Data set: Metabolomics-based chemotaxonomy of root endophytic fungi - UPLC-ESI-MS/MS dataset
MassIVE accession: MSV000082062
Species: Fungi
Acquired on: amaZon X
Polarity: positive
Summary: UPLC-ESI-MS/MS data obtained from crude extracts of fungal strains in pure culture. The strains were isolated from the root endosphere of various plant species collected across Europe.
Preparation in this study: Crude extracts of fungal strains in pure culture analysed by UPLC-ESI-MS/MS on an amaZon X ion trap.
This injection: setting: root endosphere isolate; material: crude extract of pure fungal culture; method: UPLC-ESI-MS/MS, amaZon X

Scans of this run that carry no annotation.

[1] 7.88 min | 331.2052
105.0983[3],147.1252[9],187.1625[8],189.1711[6],191.1613[11],203.1665[3],211.0566[3],221.1013[4],235.0899[3],237.1125[4],247.1196[7],253.1496[7],265.1868[3],267.1565[3],273.1054[4],293.1530[10],295.2054[27],296.2008[5],311.2234[19],312.1372[7],313.1713[100],314.2085[19]

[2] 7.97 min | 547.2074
221.0020[11],273.0657[18],275.0094[42],276.0391[14],324.9578[47],326.0843[11],455.0216[14],457.0515[25],461.0418[68],462.0727[15],473.0480[17],479.0876[28],480.0742[13],483.0157[93],484.0736[28],485.0349[17],501.0287[100],502.0304[39],511.0012[53],512.0193[16],529.0139[80],529.9667[25]

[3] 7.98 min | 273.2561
141.0487[3],153.1469[21],154.9576[8],189.0832[4],196.9471[58],198.8024[7],203.0093[9],212.9787[18],213.2419[34],214.0750[2],215.9902[49],228.1147[14],229.0529[26],240.0528[14],241.0698[82],243.0517[7],244.9907[17],255.0071[32],257.9802[100],258.8648[7]

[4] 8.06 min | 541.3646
497.0327[11],498.0026[3],523.0092[100],523.9666[33],525.0172[8]

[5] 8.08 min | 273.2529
100.1152[6],148.9592[8],170.8343[11],185.9904[7],187.0531[14],196.9904[5],198.9730[8],209.0219[13],213.1523[13],218.9274[10],227.0444[10],229.0217[7],230.8968[6],235.2488[34],240.9954[7],244.2093[11],244.8367[3],245.1830[5],251.1780[14],254.2537[100],254.9890[50],257.8969[15]

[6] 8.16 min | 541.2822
497.0493[12],498.0458[4],523.0211[100],524.0045[39],524.9784[9]

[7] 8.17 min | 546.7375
271.0362[18],273.0774[35],275.0315[14],287.0249[73],313.0124[9],461.1167[13],467.0550[15],473.0484[12],483.0420[38],484.0278[15],485.0470[9],499.0579[37],501.0209[44],502.0197[12],503.0493[14],510.9842[50],512.0198[13],517.0557[16],527.0287[100],527.9908[32],528.9929[54],529.9867[19]

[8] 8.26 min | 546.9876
271.0133[7],272.0364[4],273.0156[7],275.0922[3],287.0461[16],288.0503[9],470.0186[5],482.9775[5],485.0831[4],499.0199[33],500.0077[17],501.0451[14],502.0910[6],510.9864[3],512.0590[3],513.0065[4],514.0065[4],517.1045[6],527.0105[100],527.9926[84],529.0132[38],529.9960[10]

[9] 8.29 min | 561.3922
245.0646[6],273.0183[9],313.0514[5],471.1002[12],475.1001[5],481.0440[36],482.0702[9],483.0244[5],487.0303[8],497.0497[48],498.0267[13],499.0535[49],500.0447[14],501.0131[6],515.0387[25],516.0089[4],517.0283[6],525.0153[34],525.9968[9],543.0266[100],544.0121[35],545.0238[12]

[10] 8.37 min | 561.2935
245.0364[6],272.9579[9],274.0135[5],324.9760[6],471.0793[10],475.0733[4],481.0557[25],482.0622[6],487.0367[9],497.0164[41],498.0071[17],499.0358[49],500.0280[11],501.0262[4],515.0296[15],517.0410[10],524.9926[27],526.0430[13],541.9751[5],542.9962[100],543.9602[35],544.9862[10]

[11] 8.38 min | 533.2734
175.0896[2],453.0221[7],454.0605[2],456.0440[3],469.0423[7],471.0687[5],489.0944[7],497.0443[12],498.2627[12],515.0423[100],516.0394[35],517.0316[6]

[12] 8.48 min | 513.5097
323.9904[6],425.0179[5],426.0031[4],438.9849[7],441.0738[14],441.9809[7],453.0247[30],457.0283[31],458.0482[8],467.0505[13],468.1952[6],469.0504[100],470.0642[47],471.0614[22],480.9341[5],485.0113[28],486.0230[11],486.9584[5],495.0255[57],496.0320[19],497.0044[31],497.9085[5]

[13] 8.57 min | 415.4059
115.0983[3],117.1087[3],119.1193[100],120.1544[9],127.1105[7],133.1098[16],145.0589[2],151.0492[5],247.0691[6],259.0889[6],277.0796[19],279.0917[6],295.0606[33],296.0918[3],397.1515[19],398.1794[5]

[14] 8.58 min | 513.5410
274.0391[12],323.9978[8],333.9263[35],335.0141[8],347.9721[8],377.9896[11],379.9834[100],439.0427[8],440.9728[11],457.0391[15],467.0686[12],468.0772[16],469.0468[69],469.9962[14],485.0133[19],486.0171[9],487.0728[8],494.9724[30],495.2691[15],496.1969[24],497.0248[9],497.9263[12]

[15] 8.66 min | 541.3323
470.0669[3],471.0809[2],485.0529[24],486.0722[7],491.0055[4],498.0534[8],499.0266[100],500.0089[30],501.0286[6],513.0146[93],513.9963[28],515.0193[7],522.9686[5],524.0470[5],525.0337[10],525.9663[11],526.9879[3]

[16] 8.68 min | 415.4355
117.1180[3],119.1176[100],120.1097[8],127.1174[4],133.1055[15],134.0858[2],151.1347[2],228.7704[3],247.0763[8],258.9737[7],277.0850[12],279.0451[8],295.0607[27],397.1043[15],398.1944[3]

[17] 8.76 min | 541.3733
463.0189[2],470.0088[6],471.0288[3],485.0536[27],486.0581[11],491.0096[3],498.0380[9],498.9940[97],500.0058[40],501.0292[7],513.0197[100],513.9819[30],515.0123[7],522.9893[9],523.9808[5],525.0587[6],525.9583[18],526.9871[3]

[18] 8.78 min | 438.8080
245.1395[9],267.1515[9],281.0947[9],283.1785[59],284.1821[22],285.1746[36],286.2318[8],295.1441[13],303.0814[8],309.1323[7],311.2301[7],365.2395[15],375.2483[6],385.2382[8],393.2203[34],394.2705[7],403.2348[29],404.2977[11],419.2339[8],420.2185[8],421.2239[100],422.2068[22]

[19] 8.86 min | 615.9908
284.9919[8],285.9463[2],314.0604[3],358.0304[9],376.0137[16],377.0152[4],581.0389[2],596.1779[6],597.2220[11],597.9928[100],598.9914[33],599.9797[15]

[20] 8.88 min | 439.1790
228.1481[5],229.1528[6],231.1247[6],265.1162[7],267.2017[6],281.1138[6],283.1627[18],285.1649[15],295.1317[11],303.1144[12],309.1075[5],311.1864[6],333.2369[6],375.2307[6],391.2169[5],393.2353[12],394.1898[5],403.2329[19],419.2396[10],420.3110[6],421.2480[100],422.1820[24]

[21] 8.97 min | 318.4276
252.2754[2],264.2346[4],265.2270[12],266.2519[2],270.2744[10],282.2714[71],283.3044[16],300.2779[100],301.2233[16]

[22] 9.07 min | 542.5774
485.0620[6],494.9616[2],498.0291[2],499.0198[25],500.0044[7],507.9743[10],508.9509[4],513.0343[21],514.0491[7],523.0216[39],524.0261[40],525.0277[100],525.9906[33],526.9607[8]

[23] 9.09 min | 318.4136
106.1382[4],109.1413[3],123.1342[4],133.1264[3],173.1054[3],177.0927[2],217.1501[3],250.1783[3],252.2578[5],259.2084[3],264.1794[4],265.2667[13],270.1281[4],271.1093[8],282.2450[47],283.2661[19],285.2098[2],298.1809[8],299.1482[13],300.2678[100],300.8586[2],301.2291[11]

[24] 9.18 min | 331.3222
145.0896[2],147.1604[3],149.1798[3],177.1407[2],185.0965[2],187.1613[5],189.1437[11],191.1810[7],201.1785[2],203.1165[5],221.0557[5],223.1042[3],237.1416[2],239.1506[2],253.1674[5],254.1147[2],267.1789[4],277.1758[7],295.1560[54],296.2112[13],313.1785[100],314.1967[22]

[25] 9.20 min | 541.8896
470.0630[3],470.9848[5],485.0458[29],486.0433[8],490.9881[3],495.1281[3],496.0324[5],497.0724[7],498.0103[12],499.0023[100],500.0220[29],501.0317[9],507.0129[8],507.9927[10],508.9666[4],513.0223[83],513.9769[31],515.0619[6],522.9990[81],523.9944[46],524.9929[97],525.9821[35]

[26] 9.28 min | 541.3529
443.0127[3],469.9995[2],485.0634[29],486.0226[7],490.9714[4],497.9801[8],499.0295[92],500.0088[31],500.9628[8],513.0128[100],514.0046[35],515.0040[8],522.9879[11],524.0033[7],525.0776[4],526.0287[13]

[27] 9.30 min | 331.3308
145.1284[3],147.0835[3],149.1611[3],187.1592[7],189.1819[15],191.1634[6],203.1166[3],221.1066[5],223.0605[3],225.1232[4],235.2693[3],239.1041[4],253.1506[5],255.1392[3],257.1186[3],277.1707[6],294.2116[3],295.1730[45],296.1923[12],312.1588[3],313.1768[100],314.1910[19]

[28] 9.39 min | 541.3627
463.0078[3],469.0888[9],470.1074[4],485.0178[23],485.9911[9],491.9729[3],497.0903[13],497.9774[11],499.0109[100],500.0335[33],500.9656[4],507.0480[23],508.9444[3],509.9392[3],513.0055[93],514.0182[33],515.0334[11],523.0190[92],524.0059[40],525.0339[59],525.9796[14],526.9829[6]

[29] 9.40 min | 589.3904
270.9708[3],283.0664[2],287.0074[2],298.9801[2],539.0083[3],543.0814[2],545.0689[2],557.0507[16],558.0433[6],561.0471[4],571.0341[100],572.0464[30],573.0449[8]

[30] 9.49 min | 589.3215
243.0147[4],283.1021[2],287.0264[3],299.0054[2],311.0992[2],343.9872[4],543.0337[4],545.2329[4],552.1421[3],553.2043[4],554.1801[2],555.2444[2],557.0290[24],557.9941[9],559.0256[3],561.1268[4],570.0109[10],571.0549[100],572.0420[29],573.0647[10]

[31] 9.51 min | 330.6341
133.0917[5],161.1427[7],185.1417[5],187.1548[5],189.1704[15],191.1228[9],201.1295[10],203.1619[10],207.0469[5],221.1206[9],225.1095[5],235.1134[7],239.1257[5],275.2139[7],277.2473[6],294.2456[11],295.2104[66],296.2126[7],311.1213[4],312.2498[10],313.1573[100],314.2076[6]

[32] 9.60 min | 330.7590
147.0591[4],157.1582[5],159.1041[5],161.1215[4],175.1879[4],187.2076[6],189.1435[12],191.1710[5],199.1126[4],201.1180[10],203.1386[10],253.1403[7],269.1784[4],271.2064[5],275.1295[4],277.1669[9],294.2275[5],295.1670[44],296.1678[4],311.1254[8],313.1755[100],314.1752[10]

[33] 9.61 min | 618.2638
201.1257[7],273.0821[5],287.0109[46],287.9872[5],313.1752[6],331.2673[18],381.0311[5],393.0768[9],401.1862[13],409.0505[13],411.0491[7],413.0234[6],529.1528[23],530.1271[7],581.1624[10],582.1539[5],583.1414[5],598.1855[6],599.1978[67],600.1755[23],601.2100[100],602.2200[23]

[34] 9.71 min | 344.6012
179.1469[2],264.0875[3],270.2282[5],282.2429[45],283.2519[14],295.1132[3],300.2631[100],301.2773[21],308.2905[13],309.2723[5],313.1600[3],326.3221[48],327.2491[17]

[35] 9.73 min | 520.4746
184.0561[41],404.2935[3],410.0521[8],455.1747[2],458.1994[2],501.1060[7],502.2816[100],503.2743[30],504.2275[4]

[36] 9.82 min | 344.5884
102.1339[11],119.1040[15],187.1081[15],203.1580[15],213.1439[8],237.0906[8],240.2194[53],241.1176[17],243.0749[15],244.9741[16],267.1935[19],282.1876[46],285.1071[10],295.1830[8],300.2794[83],308.2118[12],311.2209[10],313.1911[8],325.2151[36],326.2773[100],327.1581[29],328.0105[9]

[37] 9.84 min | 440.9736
227.1424[5],231.1364[4],277.1731[21],283.2336[3],295.1025[3],297.1451[4],321.1652[3],325.1780[11],327.1623[4],339.1902[6],351.1620[5],353.1661[6],365.1985[4],383.2162[18],384.1507[3],395.2614[20],396.2597[5],405.3005[6],421.2631[19],422.2223[9],423.2722[100],424.2884[20]

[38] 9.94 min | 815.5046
506.0961[19],507.1018[13],522.1036[3],524.1166[29],525.1084[12],778.0899[4],779.1649[15],780.1567[8],781.1617[3],795.1865[5],796.1857[30],797.1396[100],798.0784[66],799.1159[16],800.0756[2]

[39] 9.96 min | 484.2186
150.0172[5],154.0651[56],180.0960[15],197.1295[8],198.0947[100],199.1182[23],210.0531[82],257.9881[5],275.0533[8],286.0208[13],287.0189[84],287.9438[21],313.1467[7],349.3033[38],350.3559[9],371.1361[7],439.0681[7],457.5511[6],465.3088[8],466.0967[13],467.0696[11],470.1347[11]

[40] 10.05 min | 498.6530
236.1602[10],480.3338[100],481.3270[35],482.3420[4]

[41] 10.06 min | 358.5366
165.1816[4],222.0529[5],239.9905[3],247.2718[5],263.1711[3],265.2259[7],281.1570[4],282.2505[31],283.1349[5],285.1778[2],292.2405[6],296.8978[3],297.2914[4],300.2756[100],301.2595[23],322.3096[6],323.2521[2],338.0894[4],339.3497[5],340.2765[34],341.3110[21],342.3370[3]

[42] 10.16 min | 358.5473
102.1161[40],107.0421[7],177.0845[9],189.1808[13],209.0542[7],211.2092[6],265.2574[9],282.2589[32],296.2113[8],300.2779[100],301.1246[8],311.2672[7],312.2225[6],313.3400[13],314.3625[24],322.2496[9],323.2979[12],339.1750[41],339.9681[14],340.2975[58],341.2745[24],351.1490[6]

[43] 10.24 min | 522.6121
184.0834[100],185.0553[11],186.0562[2],233.0100[3],371.2095[2],379.2753[4],479.0710[4],504.3196[89],505.3067[22],506.3427[3]

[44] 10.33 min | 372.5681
265.2609[4],282.2694[34],283.2832[6],300.2751[100],301.3078[19],336.2838[4],354.3246[32],355.3257[8]

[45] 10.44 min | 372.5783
116.1265[84],252.2862[3],265.2677[7],266.1598[2],282.2831[46],283.2801[45],284.2672[6],300.3042[100],301.2582[21],310.3237[6],336.3205[8],354.3524[37],355.0522[6],355.3735[5],357.0315[4]

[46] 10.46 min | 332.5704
189.1384[3],201.0494[2],203.1664[3],240.2623[100],241.2685[14],271.0966[3],295.2097[7],313.1654[18],314.1815[3]

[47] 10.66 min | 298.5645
123.1109[25],141.9236[2],174.0217[26],217.1154[12],223.0197[10],248.2408[13],250.9581[4],251.9581[8],256.3032[8],262.2717[21],269.1155[15],271.0843[14],279.2061[100],279.8149[13],280.1237[16],281.0861[56],282.3236[40]

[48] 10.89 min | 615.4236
201.1826[14],393.0706[24],421.0272[25],422.0054[7],435.0335[18],436.0851[10],453.0712[100],454.0636[22],479.0486[70],480.0999[23],481.0422[7],507.1313[9],517.0821[8],533.1068[18],561.1729[10],573.1438[15],579.1471[26],580.1007[14],581.0493[6],597.1769[92],598.0935[20],599.2002[7]

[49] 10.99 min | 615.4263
201.2139[8],365.0552[5],393.0028[7],394.0970[5],421.0986[14],435.1042[5],436.0260[7],453.0854[47],454.0787[9],479.0902[32],480.1093[6],481.0636[5],533.0449[10],551.0553[5],561.1382[6],569.1480[4],573.0906[4],579.1426[30],580.1426[11],597.1606[100],598.1613[33],599.1261[8]

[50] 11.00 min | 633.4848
397.0367[6],425.0128[6],435.0407[4],453.0674[17],454.0470[7],479.1255[9],507.2087[5],514.9314[5],517.0378[4],533.0889[8],561.1394[5],565.1605[4],579.1399[8],580.1277[9],586.1157[4],597.1566[62],598.1308[27],614.1853[6],615.1702[100],615.8911[7],616.1740[32],617.2325[14]

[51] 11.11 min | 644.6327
221.0988[3],256.9094[3],257.2437[3],265.1330[5],300.7618[3],301.1451[6],309.1788[3],415.2786[3],459.2486[14],460.2662[2],539.0714[2],539.3182[2],583.0712[3],583.3879[4],625.3815[3],627.3426[100],628.2261[10],628.4669[3]

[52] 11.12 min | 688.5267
204.9498[6],221.0341[5],301.0298[4],309.1883[5],353.1697[7],387.2991[5],459.2909[5],485.0965[5],503.2895[21],504.2260[9],528.3031[4],627.4804[5],643.0329[5],645.9991[4],652.1791[4],655.2057[10],668.3317[16],669.1187[7],669.3884[9],670.4549[7],671.3549[100],672.3484[20]

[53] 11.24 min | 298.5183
180.0708[47],185.0214[32],201.2094[45],223.0840[65],229.2094[79],231.9918[55],245.2714[56],251.0535[58],252.8324[68],253.0941[36],254.0843[45],263.0969[80],265.2400[39],267.2094[60],270.2944[59],275.8668[51],276.8657[50],279.1193[29],279.3141[53],280.0997[99],280.3020[32],280.8033[100]

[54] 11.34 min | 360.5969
149.1574[3],233.0088[2],268.2976[100],269.2435[15],341.3074[21],342.3683[4],353.8031[3],359.0837[2]

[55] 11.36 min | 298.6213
111.0221[16],133.1561[18],135.1372[23],143.0217[16],165.0842[12],166.1470[30],180.0884[65],180.9715[32],182.0529[12],183.1776[16],188.9277[21],191.2409[20],215.1274[24],243.2093[19],245.2406[40],273.7595[15],277.3361[20],278.2603[18],279.1537[100],280.0724[25],280.2443[37],281.0566[28]

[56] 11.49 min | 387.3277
130.1194[15],147.1405[16],149.0889[25],181.1830[19],218.1553[17],240.0217[17],273.1217[16],297.1689[21],309.1734[13],323.2847[21],324.3896[100],325.3165[15],341.2198[34],344.1787[23],364.2411[15],367.3463[47],368.2140[58],368.3601[21],369.2263[90],369.4075[14],371.1167[30],385.2944[16]

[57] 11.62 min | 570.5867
177.0777[3],283.2060[4],327.1345[3],353.1127[2],371.1960[100],372.1900[18],373.1896[2],553.2772[25],554.3197[7]

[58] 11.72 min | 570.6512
177.1457[5],178.1085[3],221.0072[4],265.1486[5],271.2776[3],283.1533[9],311.2202[4],315.1658[7],327.2076[4],332.1269[3],333.1307[2],371.1713[100],372.2125[26],465.3611[3],470.8521[3],509.3255[2],526.3248[5],551.1830[4],552.5157[3],553.2870[76],554.3214[24],555.1921[3]

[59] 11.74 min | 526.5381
177.0785[2],288.2048[2],312.1108[2],315.0254[2],327.1755[100],328.1954[11],393.3113[7],465.2864[4],479.1627[3],481.1559[2],482.2299[3],508.3134[6],509.3099[95],510.3076[41],511.3068[2],525.0099[2]

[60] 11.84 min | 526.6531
271.0846[2],315.1443[4],327.1917[19],328.2350[4],421.3080[3],508.5206[3],509.3329[100],510.3062[24],511.3560[3]

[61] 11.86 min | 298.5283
153.0533[31],157.1778[32],158.9906[79],180.0623[35],182.0528[40],185.9280[43],194.9906[100],201.1158[64],203.0215[28],205.0848[28],217.2718[34],225.9279[76],239.2085[35],241.8965[52],250.0841[28],261.1463[40],262.2717[44],266.0217[29],279.1795[77],280.9918[91]

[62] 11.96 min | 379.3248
145.0900[26],147.1061[12],159.1207[17],171.1302[10],185.0797[14],195.0843[17],199.1645[17],201.1501[13],213.0995[15],225.1360[10],239.1464[15],253.1893[100],254.2034[11],255.1709[21],267.1583[11],269.1966[11],281.1810[18],283.2256[18],295.1908[62],296.2519[10],309.2067[70],323.3735[10]

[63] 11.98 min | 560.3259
267.1652[12],285.1589[10],348.2516[9],349.2432[9],375.2209[9],381.2722[27],383.2484[17],391.2911[63],392.2806[14],393.2438[15],394.2712[9],399.3190[18],401.3041[29],402.2687[11],409.2878[45],411.2175[9],427.2880[100],428.2617[17],516.3247[9],541.1160[9],542.2852[95],543.2527[34]
